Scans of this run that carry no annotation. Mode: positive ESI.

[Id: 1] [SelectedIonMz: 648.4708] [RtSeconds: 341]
#mass/charge | Abund
108.0819 | 0.11
115.0719 | 0.05
117.0876 | 0.11
137.1038 | 0.06
175.1286 | 0.14
204.1535 | 0.08
233.1765 | 0.07
337.1041 | 1.00
338.1078 | 0.12
645.4240 | 0.04
645.4628 | 0.06

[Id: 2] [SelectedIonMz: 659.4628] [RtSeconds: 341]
#mass/charge | Abund
81.0285 | 0.16
115.0678 | 0.15
117.0882 | 0.45
157.1033 | 0.35
173.1188 | 0.16
175.1284 | 0.64
185.1159 | 0.32
186.1210 | 0.44
214.1361 | 0.13
215.1420 | 0.86
233.1751 | 0.21
261.1082 | 0.14
305.1531 | 0.12
388.2328 | 0.12
389.2551 | 0.28
409.2665 | 0.12
445.2749 | 0.12
447.2915 | 0.38
448.2919 | 0.21
563.3729 | 0.25
656.4321 | 0.13
657.4893 | 1.00

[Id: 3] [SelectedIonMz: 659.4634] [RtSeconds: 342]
#mass/charge | Abund
81.0258 | 0.27
101.0937 | 0.28
115.0710 | 0.20
116.0741 | 0.18
117.0871 | 0.17
157.1184 | 0.13
185.1157 | 0.14
186.1241 | 0.40
215.1448 | 0.41
233.1719 | 0.37
243.1575 | 0.28
244.1638 | 0.14
273.1860 | 0.33
305.1595 | 0.13
387.2337 | 0.17
438.2737 | 0.17
447.2938 | 0.30
563.3837 | 0.14
621.4267 | 0.17
656.4639 | 0.17
657.4909 | 1.00
659.4562 | 0.21

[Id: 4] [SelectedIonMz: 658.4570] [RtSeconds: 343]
#mass/charge | Abund
99.0763 | 0.26
115.0716 | 0.47
156.0962 | 0.23
185.1127 | 0.64
186.1363 | 0.40
197.1122 | 0.27
214.1330 | 0.36
215.1408 | 0.48
233.1934 | 0.23
244.1637 | 0.49
273.1874 | 0.48
311.1812 | 0.22
387.2432 | 0.45
389.2473 | 0.27
467.3155 | 0.23
505.2247 | 0.25
612.4161 | 0.22
655.4201 | 1.00
655.4681 | 0.50
655.9428 | 0.36
656.4299 | 0.53
656.4692 | 0.46

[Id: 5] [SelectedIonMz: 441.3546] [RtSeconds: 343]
#mass/charge | Abund
109.0976 | 0.05
149.0427 | 0.05
150.1464 | 0.05
151.0963 | 0.08
167.0852 | 0.05
199.1186 | 0.06
201.1640 | 0.05
227.1056 | 0.05
247.1753 | 0.07
277.1879 | 0.05
353.2828 | 0.07
381.3383 | 0.06
421.3654 | 0.07
423.3223 | 0.09
423.3590 | 0.08
425.3459 | 0.08
427.3496 | 0.07
438.3453 | 0.15
439.2311 | 0.05
439.3132 | 0.15
439.3576 | 0.18
441.3548 | 1.00

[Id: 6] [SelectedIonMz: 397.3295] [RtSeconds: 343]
#mass/charge | Abund
83.0798 | 0.09
97.0951 | 0.08
105.0374 | 0.07
121.1007 | 0.06
145.0976 | 0.08
147.1058 | 0.12
159.1189 | 0.18
178.1150 | 0.08
179.1085 | 0.08
227.2005 | 0.09
242.2003 | 0.08
249.1059 | 0.06
266.0880 | 0.08
287.2689 | 0.11
288.0618 | 0.06
337.1040 | 0.09
337.1843 | 0.07
376.7871 | 0.09
386.9944 | 0.07
393.4736 | 0.07
395.3684 | 0.27
397.3323 | 1.00

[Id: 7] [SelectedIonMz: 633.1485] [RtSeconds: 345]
#mass/charge | Abund
87.0377 | 0.07
108.0811 | 0.09
117.0875 | 0.17
157.1208 | 0.06
215.1982 | 0.06
216.1314 | 0.06
221.1109 | 0.06
223.0654 | 0.11
233.1740 | 0.06
287.0097 | 0.05
287.0255 | 0.06
301.0544 | 0.05
355.0698 | 0.08
371.1124 | 0.05
527.3527 | 0.05
599.4237 | 0.05
629.4544 | 0.07
630.4652 | 0.22
630.5184 | 0.07
631.4112 | 0.18
631.4608 | 0.16
633.1515 | 1.00

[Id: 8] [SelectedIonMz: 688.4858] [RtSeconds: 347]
#mass/charge | Abund
99.0760 | 0.11
117.0887 | 0.19
157.1158 | 0.14
175.1307 | 0.22
186.1235 | 0.38
215.1458 | 0.24
233.1732 | 0.17
244.1627 | 0.17
273.1882 | 0.24
302.2095 | 0.10
302.7097 | 0.13
371.2545 | 0.12
389.2502 | 0.23
447.2950 | 0.20
487.3232 | 0.11
505.3282 | 0.15
563.3796 | 0.19
621.4251 | 0.18
679.4578 | 0.14
685.4462 | 0.20
686.4503 | 1.00
686.9521 | 0.71

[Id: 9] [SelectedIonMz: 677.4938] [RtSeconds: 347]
#mass/charge | Abund
99.0768 | 0.06
101.0918 | 0.04
108.0840 | 0.10
117.0869 | 0.30
137.1042 | 0.17
166.1240 | 0.09
175.1317 | 0.18
176.1347 | 0.04
204.1532 | 0.08
233.1730 | 0.16
251.1882 | 0.05
262.1927 | 0.05
291.2185 | 0.05
337.1054 | 0.45
338.1110 | 0.10
365.1362 | 1.00
366.1406 | 0.21
675.4769 | 0.08

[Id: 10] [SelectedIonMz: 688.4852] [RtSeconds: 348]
#mass/charge | Abund
81.0249 | 0.09
101.0922 | 0.08
115.0701 | 0.10
117.0844 | 0.15
157.0993 | 0.08
175.1319 | 0.11
186.1206 | 0.30
215.1449 | 0.31
244.1654 | 0.10
273.1860 | 0.20
302.2043 | 0.06
389.2532 | 0.11
445.2742 | 0.10
447.2896 | 0.15
505.3284 | 0.14
506.3382 | 0.06
563.3724 | 0.10
621.4118 | 0.10
679.4719 | 0.07
685.4670 | 0.12
686.4523 | 0.82
686.9534 | 1.00

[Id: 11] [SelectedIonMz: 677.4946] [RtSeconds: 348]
#mass/charge | Abund
99.0750 | 0.05
108.0817 | 0.11
115.0719 | 0.08
117.0888 | 0.05
166.1256 | 0.11
175.1308 | 0.09
204.1505 | 0.04
233.1733 | 0.05
337.1043 | 0.36
338.1078 | 0.09
365.1365 | 1.00
366.1370 | 0.16
675.4952 | 0.05

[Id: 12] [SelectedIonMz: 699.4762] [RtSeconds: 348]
#mass/charge | Abund
113.1292 | 0.01
117.0863 | 0.03
157.1000 | 0.02
166.0862 | 0.02
186.1218 | 0.03
195.1486 | 0.03
272.1650 | 0.02
302.2067 | 0.02
330.0204 | 0.02
337.1014 | 0.03
383.2126 | 0.02
389.2609 | 0.02
418.2749 | 0.02
620.4122 | 0.02
696.1213 | 0.02
696.4397 | 0.02
696.4750 | 0.02
696.5634 | 0.02
696.7365 | 0.02
697.4134 | 0.02
697.5068 | 0.05
699.4772 | 1.00

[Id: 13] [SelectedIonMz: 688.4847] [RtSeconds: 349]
#mass/charge | Abund
87.0397 | 0.08
99.0768 | 0.09
115.0717 | 0.27
117.0866 | 0.28
157.1011 | 0.17
175.1291 | 0.16
185.1157 | 0.17
186.1222 | 0.32
214.1363 | 0.09
215.1421 | 0.34
244.1640 | 0.20
262.1948 | 0.10
273.1841 | 0.19
302.2081 | 0.07
331.2086 | 0.13
389.2526 | 0.07
447.2938 | 0.14
448.3053 | 0.10
505.3309 | 0.11
680.4512 | 0.07
686.4512 | 1.00
686.9495 | 0.75

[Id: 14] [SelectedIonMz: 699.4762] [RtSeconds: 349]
#mass/charge | Abund
117.0890 | 0.02
177.1429 | 0.02
185.1114 | 0.02
203.0278 | 0.02
214.1398 | 0.02
215.1445 | 0.02
233.1715 | 0.02
302.7045 | 0.02
331.2175 | 0.02
337.1043 | 0.03
389.2834 | 0.02
423.1992 | 0.02
447.3217 | 0.02
511.7281 | 0.02
613.4808 | 0.02
696.4589 | 0.06
696.7856 | 0.02
696.9933 | 0.02
697.4324 | 0.02
697.5242 | 0.06
697.9629 | 0.02
699.4734 | 1.00

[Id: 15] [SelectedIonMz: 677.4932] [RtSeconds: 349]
#mass/charge | Abund
108.0813 | 0.09
115.0721 | 0.09
117.0879 | 0.09
157.1180 | 0.07
166.1234 | 0.05
175.1304 | 0.16
204.1546 | 0.06
233.1731 | 0.15
262.1986 | 0.05
291.2169 | 0.06
337.1075 | 0.45
338.1045 | 0.12
365.1363 | 1.00
366.1401 | 0.13

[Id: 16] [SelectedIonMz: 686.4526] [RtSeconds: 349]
#mass/charge | Abund
81.0262 | 0.22
99.0776 | 0.26
115.0699 | 0.25
117.0869 | 0.59
157.0976 | 0.24
175.1356 | 0.24
185.1173 | 0.17
186.1220 | 0.52
215.1450 | 0.26
233.1752 | 0.26
243.1567 | 0.24
244.1641 | 0.34
273.1855 | 0.25
302.2065 | 0.30
445.2804 | 0.16
447.2960 | 0.25
505.3297 | 0.27
545.3674 | 0.13
563.3701 | 0.17
621.4222 | 0.18
684.4481 | 0.25
686.4493 | 1.00

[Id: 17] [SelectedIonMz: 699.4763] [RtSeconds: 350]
#mass/charge | Abund
100.0774 | 0.02
115.0709 | 0.06
173.1156 | 0.03
197.1337 | 0.02
215.1173 | 0.03
218.9850 | 0.02
233.1727 | 0.02
234.0101 | 0.03
302.2090 | 0.02
337.1023 | 0.03
385.1606 | 0.02
385.2240 | 0.03
448.9449 | 0.02
586.0154 | 0.02
668.2822 | 0.03
673.9139 | 0.03
690.2426 | 0.02
695.9991 | 0.02
696.1288 | 0.03
696.4610 | 0.07
697.4699 | 0.05
699.4756 | 1.00

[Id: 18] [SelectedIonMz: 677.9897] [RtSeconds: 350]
#mass/charge | Abund
87.0386 | 0.05
108.0797 | 0.05
115.0713 | 0.08
117.0873 | 0.10
137.1043 | 0.06
175.1314 | 0.06
195.1447 | 0.04
204.1539 | 0.08
233.1732 | 0.10
291.2047 | 0.04
337.1047 | 0.54
338.1117 | 0.08
365.1366 | 1.00
366.1371 | 0.26

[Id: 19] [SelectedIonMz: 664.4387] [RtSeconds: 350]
#mass/charge | Abund
87.0401 | 0.16
117.0868 | 0.14
175.1414 | 0.07
215.1561 | 0.12
273.1808 | 0.05
286.8577 | 0.06
293.2223 | 0.06
337.1432 | 0.05
338.1096 | 0.07
343.1885 | 0.05
351.1351 | 0.07
409.2583 | 0.05
437.3437 | 0.05
496.2733 | 0.05
515.1773 | 0.05
603.5392 | 0.06
643.5828 | 0.06
661.4257 | 0.11
661.4861 | 0.13
662.4311 | 0.07
662.4638 | 0.09
664.4351 | 1.00

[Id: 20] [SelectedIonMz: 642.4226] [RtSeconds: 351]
#mass/charge | Abund
108.0812 | 0.14
117.0863 | 0.21
137.1041 | 0.17
153.0018 | 0.06
175.1301 | 0.10
215.1600 | 0.06
233.1768 | 0.10
313.2758 | 0.09
325.1958 | 0.15
337.1031 | 0.22
338.1187 | 0.06
341.3384 | 0.05
391.3102 | 0.11
619.1149 | 0.07
621.3132 | 0.06
638.4308 | 0.09
638.9487 | 0.10
639.4154 | 0.10
639.4836 | 0.13
640.3712 | 0.09
640.4116 | 0.07
642.4244 | 1.00

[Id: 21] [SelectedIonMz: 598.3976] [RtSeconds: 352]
#mass/charge | Abund
87.0207 | 0.04
129.0666 | 0.04
151.1476 | 0.07
160.9109 | 0.04
179.0644 | 0.04
209.1383 | 0.05
251.0282 | 0.04
265.2113 | 0.06
338.2201 | 0.04
397.3496 | 0.08
404.3306 | 0.04
423.3542 | 0.05
425.3212 | 0.04
427.3581 | 0.05
445.2452 | 0.05
559.3132 | 0.04
565.4163 | 0.04
577.4637 | 0.05
579.2407 | 0.04
595.4524 | 0.06
596.4008 | 0.09
598.3965 | 1.00

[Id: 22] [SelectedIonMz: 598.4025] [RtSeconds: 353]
#mass/charge | Abund
121.0594 | 0.13
183.0993 | 0.08
269.1746 | 0.12
283.1487 | 0.11
284.2948 | 0.09
346.0547 | 0.09
351.0069 | 0.09
381.3271 | 0.09
423.3615 | 0.09
425.3324 | 0.11
429.3760 | 0.11
439.3624 | 0.12
538.4057 | 0.09
541.3242 | 0.12
595.3075 | 0.12
595.3849 | 0.14
595.4341 | 0.10
595.4897 | 0.12
596.2717 | 0.14
596.4188 | 0.10
596.4883 | 0.09
598.3938 | 1.00

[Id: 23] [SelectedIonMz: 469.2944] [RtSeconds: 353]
#mass/charge | Abund
123.0741 | 0.07
124.0824 | 0.08
133.0921 | 0.06
183.2092 | 0.07
189.0028 | 0.07
197.1497 | 0.08
209.0784 | 0.10
239.1190 | 0.07
239.1793 | 0.07
295.2206 | 0.07
336.1233 | 0.10
368.2504 | 0.08
385.3717 | 0.12
405.1504 | 0.07
407.2374 | 0.10
407.6777 | 0.09
434.2191 | 0.09
449.3828 | 0.11
450.8560 | 0.07
467.2791 | 0.09
467.3687 | 0.38
469.2903 | 1.00

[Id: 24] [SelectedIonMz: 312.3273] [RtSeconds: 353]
#mass/charge | Abund
120.9041 | 0.03
143.9778 | 0.04
149.0569 | 0.28
149.0914 | 0.03
161.0916 | 0.03
165.0496 | 0.05
171.0296 | 0.03
171.1357 | 0.04
208.0717 | 0.03
211.1629 | 0.03
223.0619 | 0.04
235.2303 | 0.03
251.1968 | 0.03
252.1186 | 0.05
253.1042 | 0.03
257.1907 | 0.04
273.1890 | 0.03
284.2102 | 0.04
301.1739 | 0.04
308.9033 | 0.03
310.3610 | 0.03
312.3248 | 1.00

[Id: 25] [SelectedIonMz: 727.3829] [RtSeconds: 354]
#mass/charge | Abund
337.1042 | 1.00
338.1085 | 0.19
724.4581 | 0.05
724.9686 | 0.05
725.4736 | 0.05

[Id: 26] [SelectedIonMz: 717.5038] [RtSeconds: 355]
#mass/charge | Abund
101.0899 | 0.14
115.0737 | 0.32
117.0876 | 0.38
157.1001 | 0.19
175.1287 | 0.36
185.1136 | 0.13
186.1219 | 1.00
215.1470 | 0.44
233.1754 | 0.17
244.1659 | 0.36
273.1864 | 0.29
302.2107 | 0.20
331.2326 | 0.12
387.2451 | 0.13
389.2526 | 0.17
447.2893 | 0.31
505.3307 | 0.21
506.3371 | 0.12
563.3795 | 0.23
679.4600 | 0.14
680.4529 | 0.13
715.5232 | 0.15

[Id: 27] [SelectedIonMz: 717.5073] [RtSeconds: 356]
#mass/charge | Abund
81.0260 | 0.16
99.0759 | 0.31
115.0713 | 0.57
117.0876 | 0.85
157.1013 | 0.41
157.1204 | 0.38
175.1327 | 0.78
186.1230 | 0.69
215.1445 | 1.00
233.1704 | 0.27
244.1653 | 0.97
273.1885 | 0.60
302.2103 | 0.27
331.2247 | 0.31
389.2491 | 0.38
447.2962 | 0.49
503.3222 | 0.19
505.3355 | 0.23
563.3720 | 0.48
621.4190 | 0.20
679.4628 | 0.27
715.5281 | 0.45

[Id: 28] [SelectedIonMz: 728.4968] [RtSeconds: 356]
#mass/charge | Abund
99.0774 | 0.03
108.0821 | 0.04
115.0720 | 0.03
117.0898 | 0.03
137.1052 | 0.05
175.1331 | 0.02
195.1433 | 0.03
215.1482 | 0.04
233.1749 | 0.02
244.1659 | 0.02
273.1866 | 0.03
337.1030 | 0.04
389.2507 | 0.03
447.2947 | 0.03
677.4431 | 0.02
724.9723 | 0.02
725.5199 | 0.03
725.8285 | 0.03
725.9661 | 0.02
726.0216 | 0.03
726.5159 | 0.04
728.4980 | 1.00

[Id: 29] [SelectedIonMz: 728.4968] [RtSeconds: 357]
#mass/charge | Abund
87.0400 | 0.02
99.0770 | 0.03
108.0811 | 0.04
117.0853 | 0.06
137.1021 | 0.02
157.1220 | 0.04
166.1269 | 0.03
175.1281 | 0.06
186.1234 | 0.03
215.1450 | 0.03
233.1737 | 0.06
235.1632 | 0.02
244.1710 | 0.02
273.1856 | 0.02
337.1030 | 0.03
447.2956 | 0.03
505.3362 | 0.03
679.4733 | 0.02
724.9818 | 0.03
725.4673 | 0.04
726.4854 | 0.03
728.4969 | 1.00

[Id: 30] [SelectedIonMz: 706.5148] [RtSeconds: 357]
#mass/charge | Abund
87.0386 | 0.17
99.0744 | 0.12
101.0910 | 0.12
108.0819 | 0.19
115.0718 | 0.19
117.0869 | 0.54
137.1037 | 0.37
157.1211 | 0.09
166.1273 | 0.18
175.1322 | 0.43
195.1439 | 0.09
204.1520 | 0.17
224.1700 | 0.18
233.1736 | 0.61
262.1985 | 0.12
291.2184 | 0.15
365.1356 | 1.00
366.1370 | 0.23
702.9586 | 0.10
703.4548 | 0.18
703.5092 | 0.09
704.5200 | 0.09

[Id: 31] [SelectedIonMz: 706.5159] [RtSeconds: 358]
#mass/charge | Abund
87.0409 | 0.09
108.0821 | 0.56
115.0718 | 0.11
117.0871 | 0.33
137.1038 | 0.34
166.1240 | 0.18
175.1316 | 0.42
195.1449 | 0.10
204.1529 | 0.27
224.1703 | 0.10
233.1770 | 0.34
262.1898 | 0.21
291.2136 | 0.20
291.7210 | 0.10
338.1080 | 0.10
365.1349 | 1.00
366.1388 | 0.16
367.2662 | 0.18
702.9490 | 0.09
703.4980 | 0.10
704.5384 | 0.09
706.5190 | 0.11

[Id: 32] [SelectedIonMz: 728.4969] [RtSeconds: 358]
#mass/charge | Abund
81.0278 | 0.03
99.0768 | 0.03
108.0824 | 0.06
117.0867 | 0.10
137.1052 | 0.07
157.1221 | 0.05
166.1286 | 0.05
175.1297 | 0.06
186.1254 | 0.04
195.1449 | 0.07
215.1481 | 0.04
243.1521 | 0.03
273.1819 | 0.05
447.2984 | 0.03
505.3343 | 0.08
563.3754 | 0.06
621.4402 | 0.03
724.9645 | 0.03
725.5545 | 0.05
726.0206 | 0.03
726.5573 | 0.07
728.4948 | 1.00

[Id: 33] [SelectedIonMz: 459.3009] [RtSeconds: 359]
#mass/charge | Abund
127.0337 | 0.08
148.0082 | 0.09
149.0545 | 0.12
161.1371 | 0.10
172.1427 | 0.09
235.0500 | 0.09
236.0552 | 0.10
291.1142 | 0.60
292.1220 | 0.12
311.1455 | 0.08
335.2144 | 0.11
347.1759 | 0.97
348.1766 | 0.40
358.2964 | 0.08
403.2401 | 1.00
404.2346 | 0.16
415.3488 | 0.09
423.3518 | 0.09
439.3597 | 0.16
457.3111 | 0.20
457.3474 | 0.14
459.3048 | 0.59

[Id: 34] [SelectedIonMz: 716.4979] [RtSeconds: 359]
#mass/charge | Abund
117.0867 | 0.12
185.1145 | 0.16
186.1227 | 0.27
197.1120 | 0.08
215.1439 | 0.33
233.1758 | 0.09
235.1647 | 0.12
243.1566 | 0.10
273.1911 | 0.15
291.2232 | 0.09
302.2045 | 0.16
331.2195 | 0.13
337.0988 | 0.08
389.2547 | 0.08
503.3224 | 0.08
505.3289 | 0.10
619.4100 | 0.11
713.4733 | 1.00
713.5325 | 0.14
713.9758 | 0.93
714.4752 | 0.44
714.9725 | 0.13

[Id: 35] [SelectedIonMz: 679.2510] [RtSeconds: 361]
#mass/charge | Abund
337.1040 | 0.44
338.1093 | 0.13
365.1360 | 1.00
366.1388 | 0.26
677.4523 | 0.04

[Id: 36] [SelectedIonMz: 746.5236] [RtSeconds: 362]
#mass/charge | Abund
101.0929 | 0.13
175.1327 | 0.15
177.1142 | 0.06
185.1186 | 0.06
186.1210 | 0.19
215.1458 | 0.06
244.1640 | 0.07
302.2101 | 0.13
302.7069 | 0.10
389.2475 | 0.12
447.2901 | 0.16
505.3339 | 0.09
563.3833 | 0.10
619.4026 | 0.06
737.4895 | 0.05
743.1835 | 0.05
743.4927 | 0.06
743.5551 | 0.16
744.5076 | 0.05
744.5646 | 0.19
744.8438 | 1.00
746.5347 | 0.10

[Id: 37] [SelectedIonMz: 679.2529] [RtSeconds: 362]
#mass/charge | Abund
337.1052 | 0.51
338.1112 | 0.06
365.1348 | 1.00
366.1388 | 0.29
367.1435 | 0.05
677.5080 | 0.05

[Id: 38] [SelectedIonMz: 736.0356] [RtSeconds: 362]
#mass/charge | Abund
87.0399 | 0.28
108.0812 | 0.59
115.0720 | 0.30
117.0868 | 0.67
137.1013 | 0.35
157.1199 | 0.20
166.1274 | 0.20
175.1318 | 1.00
204.1514 | 0.25
215.1472 | 0.21
224.1660 | 0.18
233.1751 | 0.64
291.2152 | 0.27
337.1064 | 0.29
380.2401 | 0.17
409.2638 | 0.41
438.2859 | 0.56
447.2916 | 0.24
467.3109 | 0.37
496.8299 | 0.26
670.4568 | 0.16
733.5195 | 0.35

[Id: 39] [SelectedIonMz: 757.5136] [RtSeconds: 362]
#mass/charge | Abund
117.0866 | 0.04
175.1365 | 0.06
179.0732 | 0.02
198.1745 | 0.02
233.1770 | 0.02
244.1597 | 0.04
279.0891 | 0.02
302.2038 | 0.02
318.1982 | 0.02
332.2336 | 0.02
337.1089 | 0.03
443.2095 | 0.02
445.2313 | 0.06
447.2988 | 0.03
457.3227 | 0.02
679.4489 | 0.02
753.5548 | 0.03
754.5580 | 0.04
755.0417 | 0.08
755.5432 | 0.11
755.9883 | 0.02
757.5165 | 1.00

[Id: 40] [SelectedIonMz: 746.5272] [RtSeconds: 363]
#mass/charge | Abund
81.0268 | 0.10
87.0390 | 0.09
99.0779 | 0.10
117.0883 | 0.20
157.1043 | 0.20
175.1291 | 0.14
186.1212 | 0.32
215.1435 | 0.34
233.1740 | 0.07
244.1656 | 0.20
273.1854 | 0.17
302.2092 | 0.17
302.7125 | 0.08
331.2288 | 0.13
389.2513 | 0.11
447.2930 | 0.16
563.3803 | 0.09
621.4184 | 0.10
679.4667 | 0.14
737.5085 | 0.07
743.5111 | 0.11
744.8422 | 1.00

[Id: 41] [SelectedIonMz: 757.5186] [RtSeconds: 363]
#mass/charge | Abund
115.0695 | 0.02
117.0859 | 0.04
137.1027 | 0.03
175.1264 | 0.01
186.1196 | 0.02
215.1435 | 0.02
233.1695 | 0.03
244.1570 | 0.03
253.1781 | 0.01
273.1980 | 0.02
337.0997 | 0.02
340.2429 | 0.01
364.2369 | 0.02
447.2948 | 0.02
505.3410 | 0.02
546.3747 | 0.02
619.4186 | 0.02
621.4712 | 0.02
755.0338 | 0.06
755.5403 | 0.07
755.5853 | 0.06
757.5157 | 1.00

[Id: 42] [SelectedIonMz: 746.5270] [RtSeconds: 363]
#mass/charge | Abund
99.0754 | 0.14
115.0726 | 0.11
117.0876 | 0.33
157.1032 | 0.13
175.1294 | 0.18
185.1173 | 0.12
186.1212 | 0.57
215.1456 | 0.30
233.1762 | 0.12
244.1664 | 0.17
273.1871 | 0.43
302.2059 | 0.23
331.2306 | 0.17
389.2555 | 0.11
447.2888 | 0.10
447.3165 | 0.12
505.3313 | 0.10
621.4141 | 0.14
679.4573 | 0.14
680.4633 | 0.11
737.5043 | 0.11
744.8422 | 1.00

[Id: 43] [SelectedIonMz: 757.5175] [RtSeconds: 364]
#mass/charge | Abund
117.0885 | 0.03
157.1049 | 0.03
159.1438 | 0.02
166.1272 | 0.02
175.1332 | 0.02
186.1253 | 0.02
214.1370 | 0.02
233.1746 | 0.03
273.1850 | 0.02
291.1991 | 0.02
371.2366 | 0.03
389.2524 | 0.02
389.7884 | 0.02
445.2317 | 0.03
505.3358 | 0.02
661.0067 | 0.02
679.4755 | 0.03
755.0380 | 0.03
755.5182 | 0.03
755.5966 | 0.05
756.0131 | 0.02
757.5184 | 1.00

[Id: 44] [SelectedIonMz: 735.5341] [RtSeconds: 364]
#mass/charge | Abund
87.0382 | 0.29
99.0761 | 0.44
101.0911 | 0.25
115.0706 | 0.39
117.0869 | 0.61
137.1036 | 0.36
157.1200 | 0.24
166.1260 | 0.27
175.1283 | 1.00
195.1466 | 0.27
204.1526 | 0.50
233.1745 | 0.86
262.1909 | 0.24
291.2161 | 0.30
325.2159 | 0.23
349.2584 | 0.26
367.2680 | 0.27
409.2747 | 0.22
409.7762 | 0.18
421.2260 | 0.19
438.2915 | 0.21
525.3513 | 0.25

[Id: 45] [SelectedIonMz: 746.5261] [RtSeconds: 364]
#mass/charge | Abund
99.0763 | 0.13
115.0720 | 0.17
117.0866 | 0.35
157.1004 | 0.14
175.1302 | 0.30
185.1153 | 0.23
186.1225 | 0.57
214.1378 | 0.14
215.1438 | 0.36
233.1732 | 0.24
244.1654 | 0.34
273.1869 | 0.28
302.2070 | 0.19
389.2489 | 0.20
445.2749 | 0.12
447.2954 | 0.26
505.3356 | 0.17
563.3764 | 0.29
621.4210 | 0.18
679.4527 | 0.20
743.5119 | 0.13
744.8456 | 1.00

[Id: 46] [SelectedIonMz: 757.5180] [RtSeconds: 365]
#mass/charge | Abund
117.0869 | 0.01
157.1171 | 0.02
175.1296 | 0.02
186.1233 | 0.02
221.1359 | 0.01
273.1777 | 0.02
302.2076 | 0.02
310.2845 | 0.01
331.2312 | 0.02
337.1022 | 0.03
365.1289 | 0.01
389.2466 | 0.02
445.2372 | 0.01
446.2330 | 0.01
447.3056 | 0.03
561.3581 | 0.02
563.3853 | 0.01
754.5193 | 0.02
755.5129 | 0.03
755.5928 | 0.02
755.9977 | 0.01
757.5170 | 1.00

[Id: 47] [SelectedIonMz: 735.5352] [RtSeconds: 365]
#mass/charge | Abund
87.0408 | 0.33
101.0912 | 0.20
108.0830 | 0.61
115.0722 | 0.37
117.0874 | 0.53
137.1079 | 0.24
157.1218 | 0.27
166.1261 | 0.51
175.1291 | 0.91
204.1520 | 0.52
215.1438 | 0.15
233.1748 | 1.00
262.1944 | 0.32
262.7045 | 0.24
267.1755 | 0.17
291.2147 | 0.36
305.8692 | 0.13
309.2275 | 0.23
409.2676 | 0.22
425.3098 | 0.18
483.3582 | 0.14
554.3654 | 0.14

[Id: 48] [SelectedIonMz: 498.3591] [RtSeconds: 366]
#mass/charge | Abund
192.1962 | 0.09
307.1553 | 0.09
356.1241 | 0.08
377.1960 | 0.09
421.3376 | 0.08
426.2890 | 0.09
429.3621 | 0.10
440.2555 | 0.09
457.3406 | 0.09
465.3293 | 0.13
466.3386 | 1.00
466.8340 | 0.43
467.3385 | 0.26
467.8368 | 0.26
468.3469 | 0.26
471.1819 | 0.09
475.3332 | 0.12
475.8478 | 0.14
478.3341 | 0.09
490.2917 | 0.09
495.3985 | 0.18
496.3540 | 0.10

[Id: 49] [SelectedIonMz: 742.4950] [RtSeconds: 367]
#mass/charge | Abund
87.0414 | 0.11
99.0765 | 0.12
117.0865 | 0.18
175.1302 | 0.13
186.1230 | 0.21
215.1481 | 0.18
233.1748 | 0.09
244.1649 | 0.25
248.1580 | 0.10
302.2125 | 0.12
387.2344 | 0.12
389.2543 | 0.11
390.2535 | 0.09
429.3686 | 0.38
438.2896 | 0.09
737.5153 | 0.11
738.5117 | 0.13
739.5468 | 0.22
740.0070 | 0.17
740.5090 | 0.09
740.5724 | 0.11
742.5020 | 1.00

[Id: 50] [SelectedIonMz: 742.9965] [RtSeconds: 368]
#mass/charge | Abund
99.0764 | 0.09
117.0851 | 0.14
137.1067 | 0.08
175.1321 | 0.16
186.1208 | 0.10
233.1751 | 0.12
244.1652 | 0.18
273.1834 | 0.16
273.2069 | 0.10
337.1096 | 0.09
349.1855 | 0.08
359.0324 | 0.08
371.2425 | 0.11
387.2362 | 0.12
429.3753 | 0.11
525.3670 | 0.09
563.3887 | 0.08
739.5615 | 0.18
740.5109 | 0.07
740.5673 | 0.14
741.4945 | 0.32
742.9921 | 1.00

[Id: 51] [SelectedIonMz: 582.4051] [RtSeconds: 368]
#mass/charge | Abund
113.1280 | 0.08
117.0846 | 0.06
125.0933 | 0.08
151.0717 | 0.06
152.9924 | 0.06
157.0831 | 0.06
195.8010 | 0.06
241.1216 | 0.09
293.0030 | 0.07
293.1740 | 0.06
327.2863 | 0.06
411.3649 | 0.05
411.3983 | 0.07
558.0134 | 0.07
561.5133 | 0.07
562.4583 | 0.06
579.5045 | 0.06
579.6719 | 0.09
580.4416 | 0.06
580.4656 | 0.07
580.7315 | 0.08
582.4059 | 1.00

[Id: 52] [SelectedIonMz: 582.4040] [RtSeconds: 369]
#mass/charge | Abund
121.0581 | 0.06
137.1072 | 0.06
153.1245 | 0.06
160.0974 | 0.05
186.1654 | 0.06
195.0534 | 0.06
215.1278 | 0.07
227.1620 | 0.06
231.1923 | 0.10
254.1940 | 0.06
277.1691 | 0.07
337.1091 | 0.06
357.1944 | 0.10
536.9103 | 0.06
558.0070 | 0.07
562.8883 | 0.05
567.4591 | 0.06
579.4163 | 0.10
579.4545 | 0.11
579.6678 | 0.06
579.9828 | 0.08
582.4030 | 1.00

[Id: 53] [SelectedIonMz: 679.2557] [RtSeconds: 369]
#mass/charge | Abund
337.1039 | 0.41
338.1102 | 0.09
365.1358 | 1.00
366.1393 | 0.17
677.4627 | 0.04

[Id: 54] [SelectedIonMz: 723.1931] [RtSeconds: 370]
#mass/charge | Abund
87.0400 | 0.33
99.0747 | 0.14
108.0816 | 0.35
115.0712 | 0.31
117.0873 | 1.00
133.0835 | 0.11
135.0986 | 0.10
137.1033 | 0.27
157.1205 | 0.37
166.1240 | 0.41
175.1307 | 1.00
176.1322 | 0.15
233.1737 | 0.72
234.1770 | 0.10
251.1813 | 0.12
291.2174 | 0.28
349.2540 | 0.12
426.3074 | 0.10
599.4377 | 0.12
657.5006 | 0.13
685.4357 | 0.18
721.5213 | 0.21

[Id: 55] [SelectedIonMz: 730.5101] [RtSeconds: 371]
#mass/charge | Abund
87.0411 | 0.33
99.0739 | 0.19
108.0816 | 0.59
115.0724 | 0.25
117.0876 | 0.93
137.1024 | 0.38
159.1449 | 0.18
166.1281 | 0.21
175.1311 | 1.00
186.1234 | 0.36
206.1382 | 0.22
224.1677 | 0.18
233.1732 | 0.42
235.1596 | 0.24
244.1686 | 0.24
273.1894 | 0.31
447.2976 | 0.31
621.4188 | 0.20
679.4661 | 0.24
727.5142 | 0.20
727.5439 | 0.21
727.5786 | 0.20

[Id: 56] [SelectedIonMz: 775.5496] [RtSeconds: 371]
#mass/charge | Abund
99.0754 | 0.23
115.0721 | 0.28
117.0887 | 0.73
175.1329 | 0.66
185.1203 | 0.27
186.1217 | 0.80
215.1419 | 0.54
233.1771 | 0.62
244.1640 | 0.90
273.1839 | 1.00
302.2082 | 0.27
331.2217 | 0.26
337.1045 | 0.35
360.2475 | 0.34
389.2741 | 0.43
445.2816 | 0.22
447.2980 | 0.40
563.3786 | 0.57
621.4186 | 0.22
679.4537 | 0.34
737.5047 | 0.46
738.4862 | 0.23

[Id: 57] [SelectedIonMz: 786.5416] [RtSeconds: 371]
#mass/charge | Abund
115.0772 | 0.02
175.1328 | 0.04
177.1054 | 0.02
186.1230 | 0.03
195.1495 | 0.02
217.1035 | 0.02
233.1749 | 0.03
255.2285 | 0.02
337.1053 | 0.03
365.1344 | 0.09
366.1520 | 0.03
445.2350 | 0.03
671.1773 | 0.02
679.4686 | 0.03
783.5334 | 0.17
783.5875 | 0.06
783.8702 | 0.12
784.0558 | 0.05
784.1967 | 0.09
784.5490 | 0.10
784.8618 | 0.03
786.5381 | 1.00

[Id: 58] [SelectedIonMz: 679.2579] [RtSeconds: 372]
#mass/charge | Abund
337.1027 | 0.36
338.1056 | 0.11
365.1359 | 1.00
366.1382 | 0.25
367.1407 | 0.04

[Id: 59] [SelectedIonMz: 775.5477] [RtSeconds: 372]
#mass/charge | Abund
81.0269 | 0.25
99.0757 | 0.36
101.0935 | 0.24
115.0695 | 0.37
157.0987 | 0.35
175.1311 | 0.41
186.1222 | 1.00
215.1447 | 0.84
233.1736 | 0.42
244.1649 | 0.85
273.1874 | 0.58
302.2044 | 0.52
337.1059 | 0.23
389.2536 | 0.37
447.2897 | 0.41
448.3034 | 0.22
503.3163 | 0.23
505.3323 | 0.40
563.3785 | 0.33
679.4603 | 0.30
737.5071 | 0.25
772.0119 | 0.27

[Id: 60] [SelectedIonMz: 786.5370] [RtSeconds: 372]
#mass/charge | Abund
157.0996 | 0.02
157.1207 | 0.02
186.1204 | 0.02
215.1401 | 0.02
227.1996 | 0.03
273.6989 | 0.02
302.2000 | 0.02
337.1041 | 0.04
365.1376 | 0.05
366.1429 | 0.03
503.3241 | 0.02
563.3713 | 0.02
750.5980 | 0.02
782.5196 | 0.02
783.5392 | 0.08
783.6714 | 0.02
783.8799 | 0.06
784.0533 | 0.03
784.2052 | 0.07
784.5386 | 0.08
785.0192 | 0.02
786.5394 | 1.00

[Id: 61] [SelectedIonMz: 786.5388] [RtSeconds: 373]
#mass/charge | Abund
186.1259 | 0.03
227.2019 | 0.02
255.2318 | 0.02
302.2136 | 0.01
365.1379 | 0.04
389.2524 | 0.02
447.2878 | 0.01
521.2958 | 0.01
563.3729 | 0.01
601.4394 | 0.01
679.4678 | 0.01
683.4605 | 0.01
737.5169 | 0.01
756.4749 | 0.01
783.5436 | 0.08
783.8729 | 0.10
784.0527 | 0.02
784.0884 | 0.01
784.2103 | 0.08
784.5411 | 0.03
784.8697 | 0.04
786.5397 | 1.00

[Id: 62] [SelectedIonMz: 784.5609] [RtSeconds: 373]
#mass/charge | Abund
101.0927 | 0.35
102.0957 | 0.23
157.1021 | 0.20
175.1322 | 0.38
227.2023 | 0.20
255.2325 | 0.35
273.1905 | 0.29
337.1048 | 0.34
361.2597 | 0.22
365.1346 | 1.00
366.1417 | 0.31
389.2647 | 0.33
441.2214 | 0.20
445.2278 | 0.36
505.3388 | 0.45
534.3906 | 0.20
563.3785 | 0.40
621.4342 | 0.22
781.6117 | 0.82
782.5914 | 0.35
782.8578 | 0.21
783.0367 | 0.36

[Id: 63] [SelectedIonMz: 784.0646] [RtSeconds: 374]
#mass/charge | Abund
87.0386 | 0.39
166.1290 | 0.35
175.1294 | 0.52
216.1434 | 0.46
244.1591 | 0.38
253.1844 | 0.42
319.1690 | 0.39
363.9143 | 0.36
365.1370 | 0.92
487.3226 | 0.38
505.3427 | 0.72
621.4157 | 0.76
679.4481 | 0.40
722.5504 | 0.36
737.5169 | 0.41
775.5558 | 0.46
780.5417 | 0.56
781.1771 | 0.37
781.6234 | 1.00
782.1750 | 0.57
782.5510 | 0.41
784.0621 | 0.66

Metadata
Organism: Homo sapiens
Mass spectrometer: maXis
Study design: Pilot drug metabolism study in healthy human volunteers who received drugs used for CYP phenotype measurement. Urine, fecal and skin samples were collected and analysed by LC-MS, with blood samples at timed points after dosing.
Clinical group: healthy
Material: skin
Data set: DrugMetabolism
